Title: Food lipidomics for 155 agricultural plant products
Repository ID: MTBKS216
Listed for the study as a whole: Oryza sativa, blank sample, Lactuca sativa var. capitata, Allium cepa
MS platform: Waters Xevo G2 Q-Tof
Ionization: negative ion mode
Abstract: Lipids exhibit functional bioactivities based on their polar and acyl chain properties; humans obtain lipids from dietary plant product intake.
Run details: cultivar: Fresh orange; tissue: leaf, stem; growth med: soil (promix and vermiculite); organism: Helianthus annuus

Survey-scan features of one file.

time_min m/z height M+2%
3.10 180.837 6.5e2 -
3.10 672.460 3.4e2 -
3.10 860.547 6.2e2 -
3.10 965.578 2.6e2 -
3.10 957.526 2.3e2 -
3.10 137.010 2.0e2 -
3.11 842.553 7.2e2 -
3.11 946.608 5.0e2 -
3.11 816.552 1.7e2 -
3.11 144.881 1.7e2 -
3.12 123.057 2.6e2 -
3.12 568.358 1.7e2 -
3.13 811.469 4.9e2 -
3.13 545.342 3.1e2 -
3.13 813.482 3.1e2 -
3.14 180.841 6.0e2 -
3.14 853.529 5.1e2 -
3.14 824.532 3.4e2 -
3.14 816.536 3.2e2 -
3.14 805.512 1.6e2 -
3.14 506.365 1.6e2 -
3.15 827.499 7.2e2 -
3.15 693.456 5.1e2 -
3.15 320.719 3.2e2 -
3.15 106.044 2.6e2 -
3.16 769.458 4.5e2 -
3.16 789.522 3.1e2 -
3.16 142.889 2.7e2 -
3.18 822.530 2.0e2 -
3.18 698.470 1.5e2 -
3.20 981.362 3.3e2 -
3.21 818.553 7.4e2 -
3.21 693.449 3.5e2 -
3.22 449.328 6.3e2 -
3.22 922.604 5.2e2 -
3.22 799.469 4.8e2 -
3.22 872.569 4.7e2 -
3.22 842.518 3.6e2 -
3.22 938.422 3.4e2 -
3.23 787.465 6.6e2 -
3.23 407.318 3.7e2 -
3.23 788.478 3.5e2 -
3.24 801.559 2.9e2 -
3.25 819.561 4.6e2 -
3.25 905.477 3.3e2 -
3.25 598.393 3.3e2 -
3.25 696.473 2.0e2 -
3.26 698.486 2.1e2 -
3.27 858.560 2.4e2 -
3.29 932.517 1.6e2 -
3.31 187.941 2.2e2 -
3.31 142.881 1.8e2 -
3.32 695.466 6.0e2 -
3.32 739.478 2.6e2 -
3.32 800.542 2.4e2 -
3.33 669.450 4.2e2 -
3.33 221.846 3.2e2 -
3.33 197.808 3.2e2 -
3.34 912.598 1.9e2 -
3.34 804.493 1.7e2 -
3.34 612.400 4.4e2 -
3.34 633.432 4.1e2 -
3.34 144.879 2.8e2 -
3.34 928.591 2.7e2 -
3.34 831.497 2.4e2 -
3.34 613.412 4.7e2 -
3.34 148.049 2.1e2 -
3.35 176.842 7.1e2 -
3.35 672.463 5.8e2 -
3.35 936.609 2.5e2 -
3.36 921.559 3.6e2 -
3.37 907.495 4.2e2 -
3.37 322.713 1.8e2 -
3.38 635.452 5.0e2 -
3.38 954.521 1.6e2 -
3.40 614.410 5.3e2 -
3.40 818.483 3.6e2 -
3.43 421.330 4.4e2 -
3.43 465.351 3.9e2 -
3.44 507.380 2.5e2 -
3.45 180.841 5.9e2 -
3.47 800.534 4.0e2 -
3.47 769.497 2.3e2 -
3.52 657.355 6.9e2 -
3.52 938.586 4.4e2 -
3.59 792.498 4.7e2 -
3.59 320.715 2.1e2 -
3.66 740.518 4.8e2 -
3.66 821.513 3.6e2 -
3.66 142.879 2.5e2 -
3.66 814.519 1.6e2 -
3.69 696.479 4.2e2 -
3.69 180.839 3.2e2 -
3.72 798.534 5.0e2 -
3.72 757.488 1.7e2 -
3.82 1010.605 5.3e2 -
3.85 847.528 6.5e2 -
3.85 722.493 4.7e2 -
3.85 1598.054 4.2e2 -
3.85 698.481 2.8e2 -
3.88 786.525 3.0e2 -
3.88 768.540 1.6e2 -
3.91 771.524 6.0e2 -
3.91 975.611 3.8e2 -
3.91 741.489 2.7e2 -
3.91 144.882 1.6e2 -
3.97 279.232 6.9e2 -
3.97 277.220 5.8e2 -
3.97 815.567 2.0e2 -
3.99 1468.049 5.7e2 -
3.99 839.526 4.3e2 -
3.99 1495.054 3.1e2 -
4.03 1496.040 5.3e2 -
4.03 320.720 2.2e2 -
4.07 144.879 3.3e2 -
4.09 598.501 5.4e2 -
4.09 865.541 2.7e2 -
4.10 872.589 5.0e2 -
4.10 758.493 3.0e2 -
4.10 917.629 2.7e2 -
4.10 816.545 2.7e2 -
4.10 818.533 2.2e2 -
4.10 854.578 2.0e2 -
4.10 722.495 1.6e2 -
4.10 834.525 1.5e2 -
4.11 699.500 5.4e2 -
4.11 764.523 5.4e2 -
4.11 793.540 3.3e2 -
4.11 947.588 1.7e2 -
4.12 776.538 6.5e2 -
4.12 671.471 4.1e2 -
4.12 100.935 4.0e2 -
4.12 695.474 3.5e2 -
4.13 817.577 5.1e2 -
4.13 1585.136 2.3e2 -
4.15 1555.092 6.9e2 -
4.15 835.557 6.5e2 -
4.15 815.542 6.4e2 -
4.15 1563.119 4.4e2 -
4.15 1557.101 2.2e2 -
4.16 918.653 6.2e2 -
4.16 109.039 4.2e2 -
4.18 398.371 2.0e2 -
4.18 858.391 1.9e2 -
4.20 1497.056 3.5e2 -
4.22 137.009 2.0e2 -
4.22 683.466 1.6e2 -
4.28 769.554 6.0e2 -
4.28 1499.076 5.5e2 -
4.28 842.591 4.0e2 -
4.28 1588.142 3.3e2 -
4.28 142.882 2.5e2 -
4.28 803.738 2.0e2 -
4.31 1586.139 3.7e2 -
4.31 130.038 2.3e2 -
4.32 820.538 5.4e2 -
4.32 964.634 4.7e2 -
4.32 841.556 4.6e2 -
4.32 983.494 3.1e2 -
4.33 967.503 6.7e2 -
4.33 100.936 5.6e2 -
4.33 866.570 5.4e2 -
4.33 871.578 2.2e2 -
4.33 812.563 2.0e2 -
4.35 880.535 3.9e2 -
4.35 148.050 2.9e2 -
4.36 811.547 5.2e2 -
4.36 796.575 3.3e2 -
4.36 775.557 2.9e2 -
4.36 843.586 1.8e2 -
4.38 845.567 3.9e2 -
4.38 932.672 3.1e2 -
4.39 109.041 5.6e2 -
4.40 837.572 7.2e2 -
4.40 792.522 6.5e2 -
4.40 768.552 4.9e2 -
4.40 782.534 3.8e2 -
4.40 137.011 2.4e2 -
4.40 739.521 1.8e2 -
4.41 158.977 6.0e2 -
4.41 693.445 5.3e2 -
4.41 913.540 4.8e2 -
4.41 979.512 2.1e2 -
4.42 101.933 2.4e2 -
4.42 144.882 2.1e2 -
4.42 1018.534 4.0e2 -
4.42 1003.554 3.8e2 -
4.44 1020.531 5.3e2 -
4.44 1052.440 3.3e2 -
4.44 1009.504 2.9e2 -
4.44 1039.562 2.6e2 -
4.45 933.490 6.2e2 -
4.45 945.502 3.0e2 -
4.45 954.301 1.5e2 -
4.47 1096.390 5.9e2 -
4.47 983.519 5.6e2 -
4.47 1035.535 4.1e2 -
4.47 987.524 2.0e2 -
4.49 949.501 5.6e2 -
4.49 1063.504 3.2e2 -
